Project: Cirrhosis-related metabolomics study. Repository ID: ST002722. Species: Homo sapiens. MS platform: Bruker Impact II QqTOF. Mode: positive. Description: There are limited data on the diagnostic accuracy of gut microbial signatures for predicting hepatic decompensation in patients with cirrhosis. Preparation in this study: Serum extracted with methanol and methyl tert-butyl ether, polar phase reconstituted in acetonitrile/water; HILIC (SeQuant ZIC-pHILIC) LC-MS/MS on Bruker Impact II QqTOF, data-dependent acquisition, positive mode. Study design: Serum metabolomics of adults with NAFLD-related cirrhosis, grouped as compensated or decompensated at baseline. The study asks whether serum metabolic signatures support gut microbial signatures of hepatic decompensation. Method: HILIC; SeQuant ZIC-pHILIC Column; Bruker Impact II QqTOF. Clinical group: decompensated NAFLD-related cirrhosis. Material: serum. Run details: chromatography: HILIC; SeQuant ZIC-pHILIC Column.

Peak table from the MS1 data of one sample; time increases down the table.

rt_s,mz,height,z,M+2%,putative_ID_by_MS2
340,991.671,1.4e5,1,18,
340,522.355,1.0e5,1,-,
340,520.339,3.4e4,1,-,C26H50NO7P [M+H]+
340,961.648,2.7e4,1,36,
340,508.376,1.3e4,1,-,
340,480.345,9.9e3,1,-,C24H51NO6P+
340,494.324,9.7e3,1,-,
340,989.669,9.6e3,-,-,
340,544.339,4.7e3,1,-,
340,987.662,4.5e3,1,-,
343,482.360,3.0e4,-,-,
343,466.317,2.1e4,1,64,
343,482.324,1.0e4,-,-,
343,510.356,8.2e3,1,-,
343,496.299,3.3e3,-,-,
343,546.354,3.1e3,-,-,C26H54NNaO7P+
343,568.341,2.8e3,1,-,
343,536.336,2.7e3,-,-,
345,454.292,8.4e3,1,-,
345,930.583,5.5e3,1,-,
345,932.597,5.2e3,1,-,
345,480.309,3.2e3,-,-,
345,907.585,2.8e3,-,-,
345,586.359,2.8e3,-,-,
348,512.335,7.5e3,1,-,
354,646.415,6.8e3,1,-,
354,452.277,6.8e3,1,-,C21H43NO7P+
354,428.277,6.5e3,1,-,
354,906.582,5.4e3,-,-,
354,167.056,3.6e3,-,-,
357,411.250,5.7e3,1,-,
357,73.065,3.0e3,-,-,
360,483.363,8.1e3,-,-,
360,116.070,5.9e3,-,-,
360,220.117,4.8e3,-,-,
363,632.400,4.1e3,1,-,
363,615.372,2.8e3,1,-,C32H55O11+
366,437.265,5.0e3,1,-,
369,435.250,6.6e3,-,-,
369,417.240,3.9e3,1,-,
369,602.353,3.2e3,1,-,
372,132.065,5.6e3,-,-,C5H10NO3+
372,114.055,2.6e3,-,-,
377,393.240,7.6e3,-,-,C19H38O6P+
383,151.060,5.8e3,-,-,
389,120.065,1.6e4,1,-,
389,709.356,7.8e3,1,15,
389,510.389,4.0e3,-,-,
392,589.305,2.9e3,1,-,
395,693.362,3.0e3,1,-,
398,208.132,1.2e4,1,-,C12H18NO2+
398,257.113,2.8e3,-,-,
400,643.380,6.6e3,1,15,C32H55N2O11+
411,659.376,3.2e3,-,-,
414,181.052,2.3e4,-,-,
414,163.042,3.9e3,-,-,
417,114.055,1.0e4,-,-,
417,132.065,4.9e3,-,-,
420,138.054,3.5e5,1,1,C7H8NO2+
420,113.034,1.2e4,-,-,
420,245.076,3.3e3,-,-,
426,137.045,1.8e5,-,-,
428,115.050,2.9e3,-,-,
431,121.072,3.1e4,1,-,
431,471.283,7.6e3,1,-,
431,495.283,4.7e3,-,-,
431,497.298,4.0e3,1,25,
434,247.143,8.9e3,1,-,C14H19N2O2+
438,153.040,5.4e3,-,-,
450,452.277,3.5e3,-,-,
456,142.085,3.2e3,-,-,
462,130.049,4.5e5,1,1,C5H8NO3+
462,84.044,2.4e4,1,-,
462,259.092,1.9e4,1,-,C10H15N2O6+
462,152.031,1.1e4,1,-,
462,540.293,3.4e3,1,-,
462,178.085,3.0e3,-,-,
462,137.046,2.8e3,-,-,
465,158.117,9.8e3,1,-,
465,147.075,5.6e3,1,-,
465,129.065,4.7e3,-,-,
465,760.582,2.7e3,-,-,
470,132.101,2.0e4,1,-,
476,428.277,3.0e3,1,-,
479,144.101,1.2e6,1,1,
479,287.196,7.9e4,1,2,
481,130.086,1.2e4,-,-,C6H12NO2+
481,373.135,5.4e3,-,-,C14H21N4O8+
484,261.180,4.5e4,1,-,C12H25N2O4+
484,187.071,4.4e4,1,-,C7H11N2O4+
490,118.086,1.8e6,1,-,
490,235.164,2.4e5,1,2,
490,352.243,1.6e4,-,-,
490,182.102,1.2e4,-,-,
490,469.322,7.7e3,-,-,
490,204.086,3.0e3,-,-,
490,613.418,2.6e3,-,-,
495,245.076,1.2e4,-,-,
495,209.055,5.1e3,-,-,
498,162.058,3.8e3,-,-,
498,163.059,3.0e3,-,-,
501,130.086,3.6e4,1,-,C6H12NO2+
501,258.108,5.3e3,-,-,
501,145.031,4.1e3,-,-,
501,84.081,2.7e3,-,-,
515,295.128,4.1e3,-,-,
515,303.192,3.6e3,-,-,
515,261.144,2.6e3,-,-,C11H21N2O5+
518,138.054,3.5e4,1,-,C7H8NO2+
518,160.096,3.0e4,-,-,
523,134.026,5.2e3,-,-,
523,153.075,4.6e3,-,-,
523,160.132,2.8e3,-,-,
526,104.071,7.2e4,1,-,
526,146.081,6.2e3,-,-,C6H12NO3+
526,88.039,4.6e3,-,-,
529,156.076,1.4e4,1,-,
529,178.052,4.2e3,-,-,
534,331.164,4.1e3,-,-,C18H23N2O4+
534,576.329,2.6e3,1,-,
537,166.085,1.1e6,1,1,C9H11NO2 [M+H]+
537,120.080,5.9e5,1,-,C8H10N+
537,149.059,2.7e4,1,-,
537,229.154,1.3e4,1,-,
537,103.054,1.3e4,1,-,
537,131.049,1.2e4,1,-,C9H7O+
537,162.111,8.3e3,-,-,
537,107.049,5.0e3,-,-,
543,116.070,1.8e6,1,-,C5H10NO2+
543,70.065,1.1e5,1,-,
543,212.094,7.3e4,1,5,C7H18NO4S+
543,231.134,1.6e4,-,-,C10H19N2O4+
543,138.052,1.3e4,-,-,
543,327.159,1.2e4,1,-,
543,526.312,3.0e3,-,-,
546,118.086,4.9e4,1,-,
546,144.101,9.7e3,-,-,C7H14NO2+
552,148.096,2.7e4,1,-,C6H14NO3+
552,74.023,5.3e3,-,-,
555,133.031,9.3e4,1,4,
558,150.057,3.7e5,1,5,
558,130.086,9.0e4,1,-,
558,104.053,7.2e4,1,5,
558,119.016,2.4e4,-,-,
558,102.055,7.5e3,-,-,
558,136.042,6.6e3,-,-,
558,675.543,2.6e3,1,-,
561,132.101,7.9e5,1,1,
561,86.096,3.5e5,1,-,
561,189.123,2.8e4,-,-,
561,786.598,6.5e3,1,25,C44H85NO8P+
561,760.582,5.5e3,1,14,
561,352.171,4.4e3,-,-,
561,133.060,3.9e3,-,-,
561,782.567,2.8e3,1,-,
564,223.092,4.7e4,1,-,C7H15N2O6+
564,209.091,3.2e4,1,-,C10H12N2O3 [M+H]+
564,758.567,1.3e4,1,-,
564,703.573,1.2e4,1,16,
564,192.065,1.2e4,-,-,
564,312.165,5.2e3,1,-,
564,784.582,3.4e3,1,-,
564,94.065,3.1e3,-,-,
567,118.086,5.8e5,1,-,
567,72.081,2.1e5,1,-,
567,175.107,1.3e5,-,-,
567,112.076,1.1e4,-,-,
567,129.102,7.3e3,-,-,
567,134.081,6.2e3,-,-,
567,426.358,2.7e3,1,-,
570,182.080,1.2e6,1,-,C9H11NO3 [M+H]+
570,205.096,6.8e5,-,-,
570,188.070,3.9e5,-,-,
570,165.054,2.6e5,-,-,
570,136.075,1.9e5,1,-,C8H10NO+
570,585.271,3.5e4,1,-,
570,229.154,2.5e4,-,-,
570,258.110,2.4e4,-,-,
570,334.186,1.7e4,-,-,
570,144.101,1.0e4,-,-,
570,370.295,5.8e3,-,-,
570,241.154,4.0e3,-,-,
573,162.112,1.3e6,-,-,C7H16NO3+
573,114.066,6.4e5,-,-,C4H8N3O+
573,246.206,1.6e5,-,-,
573,198.097,1.1e5,1,2,
573,180.086,4.5e4,1,-,
573,145.049,1.4e4,-,-,
573,104.071,1.2e4,-,-,
573,85.028,4.8e3,-,-,
573,127.039,4.3e3,-,-,
573,284.332,2.8e3,-,-,
577,132.076,9.9e4,1,-,
577,162.075,4.0e3,-,-,
580,132.065,5.5e4,-,-,
581,104.107,1.3e6,1,-,
587,129.065,1.3e5,1,-,C5H9N2O2+
587,203.052,2.0e4,1,-,
587,383.116,6.6e3,-,-,
587,83.060,4.6e3,-,-,
